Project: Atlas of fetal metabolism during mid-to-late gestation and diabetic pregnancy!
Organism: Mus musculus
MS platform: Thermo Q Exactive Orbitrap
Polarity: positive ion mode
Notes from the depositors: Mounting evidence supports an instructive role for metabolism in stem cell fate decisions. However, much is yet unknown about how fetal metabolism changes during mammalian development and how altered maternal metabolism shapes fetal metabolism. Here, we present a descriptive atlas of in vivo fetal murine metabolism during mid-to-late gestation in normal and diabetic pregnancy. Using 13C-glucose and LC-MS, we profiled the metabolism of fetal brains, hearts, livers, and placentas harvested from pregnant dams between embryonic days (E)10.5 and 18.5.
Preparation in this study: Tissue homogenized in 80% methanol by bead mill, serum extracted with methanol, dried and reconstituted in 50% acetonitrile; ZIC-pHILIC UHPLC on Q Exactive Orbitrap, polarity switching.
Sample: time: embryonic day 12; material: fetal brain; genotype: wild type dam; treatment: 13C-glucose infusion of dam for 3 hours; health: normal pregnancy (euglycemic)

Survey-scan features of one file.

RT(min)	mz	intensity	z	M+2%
13.15	300.1999	9.6e3	-	-
13.15	188.0911	8.0e3	-	-
13.15	151.0859	7.8e3	-	-
13.15	279.0917	7.6e3	-	-
13.15	250.1790	7.4e3	-	-
13.15	112.0504	6.1e3	-	-
13.15	138.0656	5.8e3	-	-
13.21	164.0661	1.6e5	1	-
13.21	212.1137	2.6e4	-	-
13.21	201.9720	1.2e4	-	-
13.21	201.1226	7.8e3	-	-
13.21	709.9306	7.7e3	-	-
13.27	137.0703	1.3e5	1	-
13.27	163.0321	2.0e4	-	-
13.27	291.0670	1.4e4	-	-
13.27	400.8852	1.1e4	-	-
13.27	354.0337	8.9e3	-	-
13.27	332.0518	8.0e3	-	-
13.27	164.0076	6.9e3	-	-
13.27	161.0914	5.7e3	-	-
13.32	212.1106	2.1e4	1	-
13.32	220.9241	1.6e4	-	-
13.32	125.0375	1.5e4	-	-
13.32	244.9316	1.0e4	-	-
13.32	322.9084	1.0e4	-	-
13.32	313.9816	8.7e3	-	-
13.32	299.2565	6.4e3	-	-
13.32	161.9980	5.8e3	-	-
13.32	187.1320	5.3e3	-	-
13.32	81.0450	5.0e3	-	-
13.32	115.0945	4.9e3	-	-
13.38	252.1619	1.5e4	-	-
13.38	242.9981	1.1e4	-	-
13.38	222.9199	8.5e3	-	-
13.38	391.9582	8.5e3	-	-
13.38	167.1059	8.1e3	-	-
13.38	215.0151	7.3e3	-	-
13.38	141.1016	7.1e3	-	-
13.38	104.0821	6.4e3	-	-
13.38	185.1529	5.7e3	-	-
13.38	188.9568	5.5e3	-	-
13.44	451.1170	6.5e4	1	-
13.44	212.0579	6.1e4	-	-
13.44	166.0637	2.6e4	-	-
13.44	203.0056	2.3e4	-	-
13.44	223.9532	1.4e4	-	-
13.44	217.9489	1.4e4	-	-
13.44	202.1062	1.0e4	-	-
13.44	153.0902	6.9e3	-	-
13.44	214.1790	6.8e3	-	-
13.44	186.9110	6.3e3	-	-
13.44	318.9370	6.1e3	-	-
13.44	171.1197	6.1e3	-	-
13.44	382.1980	5.4e3	-	-
13.44	156.1377	5.4e3	-	-
13.49	142.9475	5.9e4	-	-
13.49	189.1607	3.1e4	-	-
13.49	473.0990	2.6e4	-	-
13.49	189.1412	1.5e4	-	-
13.49	189.1224	1.1e4	-	-
13.49	233.0975	1.1e4	-	-
13.49	239.9311	7.7e3	-	-
13.49	253.1461	6.2e3	-	-
13.49	230.1736	6.1e3	-	-
13.49	242.9058	5.6e3	-	-
13.49	170.0918	5.4e3	-	-
13.55	190.1309	5.0e4	-	-
13.55	211.1158	3.1e4	-	-
13.55	400.2211	1.9e4	-	-
13.55	218.9832	1.4e4	-	-
13.55	177.0539	7.1e3	-	-
13.55	158.9212	6.9e3	-	-
13.61	212.0610	7.0e4	-	-
13.61	189.1050	3.5e4	-	-
13.61	144.1124	3.3e4	-	-
13.61	189.1426	2.6e4	-	-
13.61	189.1266	2.6e4	-	-
13.61	275.0895	2.1e4	-	-
13.61	189.0644	1.8e4	-	-
13.61	189.1642	1.7e4	-	-
13.61	189.1468	1.4e4	-	-
13.61	172.1071	7.2e3	-	-
13.61	115.0864	5.2e3	-	-
13.67	200.1273	7.3e3	-	-
13.67	246.2416	5.3e3	-	-
13.72	212.1354	1.9e4	-	-
13.72	309.1637	5.2e3	-	-
13.78	212.0140	2.9e4	-	-
13.78	321.9113	5.0e3	-	-
13.84	325.8946	1.3e4	-	-
13.84	473.9734	8.0e3	-	-
13.84	300.8424	8.0e3	-	-
13.84	320.9263	7.7e3	-	-
13.84	154.0855	6.3e3	-	-
13.84	139.0747	4.1e3	-	-
13.90	262.8867	8.1e4	-	-
13.90	274.9577	7.9e4	-	-
13.90	279.9132	4.5e4	-	-
13.90	284.8685	4.3e4	-	-
13.90	212.0110	3.3e4	-	-
13.90	212.0566	2.8e4	-	-
13.90	306.8503	1.3e4	-	-
13.90	469.0180	1.0e4	-	-
13.90	366.9085	8.5e3	-	-
13.90	360.9040	8.1e3	-	-
13.90	270.1796	7.4e3	-	-
13.90	278.8604	7.3e3	-	-
13.90	490.8904	5.8e3	-	-
13.90	344.9267	5.8e3	-	-
13.95	342.2001	8.6e3	-	-
13.95	153.0903	6.3e3	-	-
13.95	174.1481	5.2e3	-	-
13.95	174.0753	4.5e3	-	-
14.08	274.1746	7.3e3	-	-
14.08	142.0512	5.5e3	-	-
14.08	406.2201	4.5e3	-	-
14.13	212.1292	6.0e4	1	-
14.13	274.0555	2.0e4	-	-
14.13	202.1431	7.7e3	-	-
14.13	286.1997	5.9e3	-	-
14.13	128.0814	5.4e3	-	-
14.13	340.0393	5.2e3	-	-
14.13	205.1174	5.1e3	-	-
14.13	394.1871	5.0e3	-	-
14.13	166.0492	4.7e3	-	-
14.13	218.1093	4.7e3	-	-
14.19	104.0822	6.8e3	-	-
14.19	201.1227	6.1e3	-	-
14.25	337.8971	1.5e5	-	-
14.25	354.9235	1.1e5	-	-
14.25	359.8789	3.8e4	-	-
14.25	364.8343	3.4e4	-	-
14.25	400.8938	1.5e4	-	-
14.25	258.2049	4.1e3	-	-
14.31	342.8525	4.1e4	-	-
14.31	386.8158	1.2e4	-	-
14.31	405.8480	8.4e3	-	-
14.31	104.0590	8.0e3	-	-
14.31	342.1678	4.9e3	-	-
14.37	212.1768	3.7e4	-	-
14.37	212.1243	3.4e4	-	-
14.37	118.1201	5.4e3	-	-
14.37	115.0864	4.5e3	-	-
14.42	212.0673	1.1e4	-	-
14.42	212.1197	8.7e3	-	-
14.49	180.0857	6.4e3	-	-
14.49	262.1227	4.5e3	-	-
14.54	194.0973	6.2e3	-	-
14.54	138.0544	4.6e3	-	-
14.54	116.1068	3.8e3	-	-
14.60	121.9727	4.7e3	-	-
14.60	309.1638	4.3e3	-	-
14.67	211.1684	5.0e3	-	-
14.67	203.0519	4.8e3	-	-
14.67	156.9898	4.4e3	-	-
14.67	170.0919	4.0e3	-	-
14.72	312.9985	4.8e3	-	-
14.78	434.8896	2.9e4	-	-
14.78	212.1237	2.1e4	-	-
14.78	417.8629	1.2e4	-	-
14.78	497.8849	1.2e4	-	-
14.78	197.0080	1.0e4	-	-
14.78	439.8452	8.4e3	-	-
14.78	288.2515	6.1e3	-	-
14.78	123.0067	6.1e3	-	-
14.78	202.9170	5.7e3	-	-
14.78	166.1430	5.3e3	-	-
14.78	213.0639	5.3e3	-	-
14.78	136.9456	5.0e3	-	-
14.78	140.9585	4.5e3	-	-
14.78	182.1168	4.0e3	-	-
14.84	249.1948	4.9e3	-	-
14.84	236.1114	4.5e3	-	-
14.90	212.0743	1.9e4	-	-
14.90	212.1380	1.9e4	-	-
14.90	156.1376	4.9e3	-	-
14.96	100.0243	4.5e3	-	-
14.96	187.1321	4.3e3	-	-
15.02	104.0987	6.3e3	-	-
15.02	118.1201	6.0e3	-	-
15.02	216.1586	5.8e3	-	-
15.02	316.1601	5.3e3	-	-
15.02	141.0652	4.6e3	-	-
15.02	213.1319	4.0e3	-	-
15.13	193.0940	7.6e4	-	-
15.13	212.0770	1.3e4	-	-
15.13	277.0934	1.1e4	-	-
15.13	309.1638	4.7e3	-	-
15.13	406.8857	4.1e3	-	-
15.19	141.0503	4.2e4	-	-
15.19	112.0755	5.8e3	-	-
15.19	91.0540	3.9e3	-	-
15.25	212.0575	4.3e4	-	-
15.25	212.1155	1.8e4	-	-
15.25	352.9354	5.8e3	-	-
15.25	244.2256	5.4e3	-	-
15.25	120.1016	5.4e3	-	-
15.25	213.1836	5.0e3	-	-
15.25	155.0695	4.5e3	-	-
15.25	150.0260	4.5e3	-	-
15.25	213.1111	3.8e3	-	-
15.31	261.1196	4.3e4	-	-
15.31	212.0705	1.5e4	-	-
15.31	118.0904	4.9e3	-	-
15.37	157.0278	1.2e4	-	-
15.37	199.0137	4.4e3	-	-
15.37	340.0392	4.2e3	-	-
15.37	331.0002	4.2e3	-	-
15.37	221.0730	4.1e3	-	-
15.37	268.1024	4.0e3	-	-
15.43	143.0478	7.1e3	-	-
15.43	355.9434	5.1e3	-	-
15.43	288.2517	5.0e3	-	-
15.43	104.0742	4.5e3	-	-
15.48	161.0494	4.8e3	-	-
15.54	212.0524	1.8e4	-	-
15.54	104.0424	5.2e3	-	-
15.54	299.2565	5.0e3	-	-
15.60	209.0679	4.5e4	-	-
15.60	212.0115	4.4e4	-	-
15.60	118.0519	5.4e3	-	-
15.60	153.0500	5.1e3	-	-
15.66	256.9819	1.0e4	-	-
15.66	335.1557	7.3e3	-	-
15.66	84.0446	4.8e3	-	-
15.72	212.1741	3.8e4	-	-
15.72	370.9800	1.5e4	-	-
15.72	174.0753	5.3e3	-	-
15.72	141.0652	5.1e3	-	-
15.72	384.2189	5.0e3	-	-
15.72	81.0450	4.5e3	-	-
15.77	432.8847	8.5e3	-	-
15.77	312.9985	5.5e3	-	-
15.77	140.9584	4.3e3	-	-
15.83	283.2809	3.0e4	-	-
15.83	280.2619	2.7e4	-	-
15.83	299.3040	1.5e4	-	-
15.83	545.9961	8.3e3	-	-
15.83	331.9425	6.1e3	-	-
15.83	262.1225	5.7e3	-	-
15.83	445.1624	5.0e3	-	-
15.83	352.9191	4.7e3	-	-
15.83	170.1281	4.7e3	-	-
15.83	187.1321	4.4e3	-	-
15.89	159.1009	4.7e3	-	-
15.95	275.9766	7.2e3	-	-
15.95	286.1997	5.8e3	-	-
15.95	445.0529	4.7e3	-	-
16.01	541.0404	4.9e3	-	-
16.01	154.0855	4.8e3	-	-
16.01	213.0636	4.7e3	-	-
16.01	204.1588	4.7e3	-	-
16.01	189.1477	4.2e3	-	-
16.06	378.8985	2.1e4	-	-
16.06	233.9665	1.6e4	-	-
16.06	257.9661	8.7e3	-	-
16.12	419.8903	5.3e3	-	-
16.12	258.2049	4.2e3	-	-
16.18	202.0676	1.4e4	-	-
16.18	245.0187	6.4e3	-	-
16.23	212.0134	3.5e4	-	-
16.23	240.0468	9.8e3	-	-
16.23	454.8670	7.2e3	-	-
16.23	304.9351	6.0e3	-	-
16.23	382.1979	3.9e3	-	-
16.29	257.1513	2.1e4	-	-
16.29	155.9895	5.5e3	-	-
16.29	193.0009	5.5e3	-	-
16.35	280.9822	9.6e3	-	-
16.35	294.0236	8.8e3	-	-
16.35	352.9695	7.1e3	-	-
16.35	325.9588	6.3e3	-	-
16.35	203.9928	5.6e3	-	-
16.35	158.9212	4.8e3	-	-
16.35	334.9593	4.8e3	-	-
16.35	375.9231	4.4e3	-	-
16.35	174.0753	4.2e3	-	-
16.35	169.0964	3.7e3	-	-
16.41	351.9354	3.8e4	-	-
16.41	269.0030	1.3e4	-	-
16.41	113.0595	5.3e3	-	-
16.41	415.9136	5.2e3	-	-
16.41	447.3442	4.4e3	-	-
16.46	122.0059	4.1e4	-	-
16.46	212.1769	3.9e4	-	-
16.46	137.9832	3.7e4	-	-
16.46	297.9585	3.5e4	-	-
16.46	311.9431	8.2e3	-	-
16.46	437.8965	7.7e3	-	-
16.46	121.9727	5.3e3	-	-
16.46	100.0393	5.0e3	-	-
16.46	331.0003	4.6e3	-	-
16.46	281.9691	4.4e3	-	-
16.46	174.0126	4.3e3	-	-
16.52	212.0093	2.1e4	-	-
16.52	450.0081	7.6e3	-	-
16.52	260.9963	6.7e3	-	-
16.52	223.9789	6.2e3	-	-
16.52	195.9731	4.5e3	-	-
16.52	155.0695	4.2e3	-	-
16.58	251.9768	2.3e4	-	-
16.58	212.1162	1.5e4	-	-
16.58	221.0159	1.3e4	-	-
16.58	452.8785	1.0e4	-	-
16.58	403.9356	9.4e3	-	-
16.58	437.9225	8.2e3	-	-
16.58	453.9002	7.7e3	-	-
16.58	261.9445	6.2e3	-	-
16.58	140.0206	6.1e3	-	-
16.58	255.2306	4.7e3	-	-
16.63	274.9925	3.2e4	-	-
16.63	346.9800	3.1e4	-	-
16.63	212.0512	1.6e4	-	-
16.63	212.0732	1.6e4	-	-
16.63	290.0330	1.3e4	-	-
16.63	300.9214	1.3e4	-	-
16.63	239.9629	8.2e3	-	-
16.63	258.1180	7.7e3	-	-
16.63	182.1168	4.1e3	-	-
16.69	375.9351	2.2e4	-	-
16.69	373.9430	1.5e4	-	-
16.69	277.9560	1.3e4	-	-
16.69	247.9815	1.0e4	-	-
16.69	419.9128	5.6e3	-	-
16.69	142.0512	5.0e3	-	-
16.69	289.9323	4.6e3	-	-
16.69	216.1948	4.3e3	-	-
16.69	183.0971	3.9e3	-	-
16.75	198.0001	3.8e4	-	-
16.75	216.0470	1.3e4	-	-
16.75	143.0696	5.6e3	-	-
16.75	115.0945	4.6e3	-	-
16.75	262.1230	4.2e3	-	-
16.81	250.9929	3.1e4	-	-
16.81	120.0233	1.5e4	-	-
16.81	96.9573	1.2e4	-	-
16.81	159.1011	5.6e3	-	-
16.81	103.0866	5.4e3	-	-
16.81	116.0017	4.4e3	-	-
16.86	197.0160	7.6e4	-	-
16.86	174.0002	2.0e4	-	-
16.86	166.1430	5.0e3	-	-
16.86	128.0814	4.4e3	-	-
16.92	199.9790	9.4e3	-	-
16.92	180.0020	8.3e3	-	-
16.92	156.1377	5.7e3	-	-
16.92	447.3442	3.9e3	-	-
16.98	273.9586	5.6e4	-	-
16.98	374.9013	2.8e4	-	-
16.98	173.0162	1.9e4	-	-
16.98	162.0698	1.3e4	-	-
16.98	156.0020	8.4e3	-	-
16.98	337.9388	7.5e3	-	-
16.98	538.8368	6.9e3	-	-
16.98	169.0464	5.1e3	-	-
16.98	347.9795	5.1e3	-	-
16.98	112.0755	4.9e3	-	-
16.98	140.9585	4.6e3	-	-
16.98	178.9021	4.3e3	-	-
17.03	143.0390	1.6e5	1	-
17.03	418.8908	2.4e4	1	-
17.03	274.9425	1.7e4	-	-
17.03	199.9951	1.5e4	-	-
17.03	282.9715	5.6e3	-	-
17.03	259.9614	5.0e3	-	-
17.03	199.0135	4.7e3	-	-
17.09	212.1265	6.4e4	-	-
17.09	138.0544	5.9e3	-	-
17.09	222.9644	5.2e3	-	-
17.15	174.0126	5.0e3	-	-
17.21	438.8379	6.8e3	-	-
17.21	360.9005	4.5e3	-	-
17.21	138.0656	4.3e3	-	-
17.26	212.1378	1.5e4	-	-
17.26	212.0549	1.2e4	-	-
17.26	215.9724	1.1e4	-	-
17.26	400.8820	6.7e3	-	-
17.26	299.9547	4.9e3	-	-
17.32	212.0804	1.9e4	-	-
17.32	212.0515	1.4e4	-	-
17.32	230.1738	5.3e3	-	-
17.32	316.9895	5.2e3	-	-
17.32	88.0580	4.7e3	-	-
17.32	236.1114	4.3e3	-	-
17.38	212.1205	1.1e4	-	-
17.38	223.9851	5.4e3	-	-
17.38	375.9006	4.7e3	-	-
17.43	212.0625	5.1e4	-	-
17.43	340.9139	2.3e4	-	-
17.43	359.9202	8.9e3	-	-
17.43	244.9322	5.9e3	-	-
17.43	204.1588	5.0e3	-	-
17.43	160.1073	4.7e3	-	-
17.43	103.0866	4.2e3	-	-
17.43	113.0595	4.2e3	-	-
17.49	219.9818	3.8e4	-	-
17.49	195.9819	3.2e4	-	-
17.49	196.9660	1.2e4	-	-
17.49	102.0129	7.7e3	-	-
17.49	252.0477	7.5e3	-	-
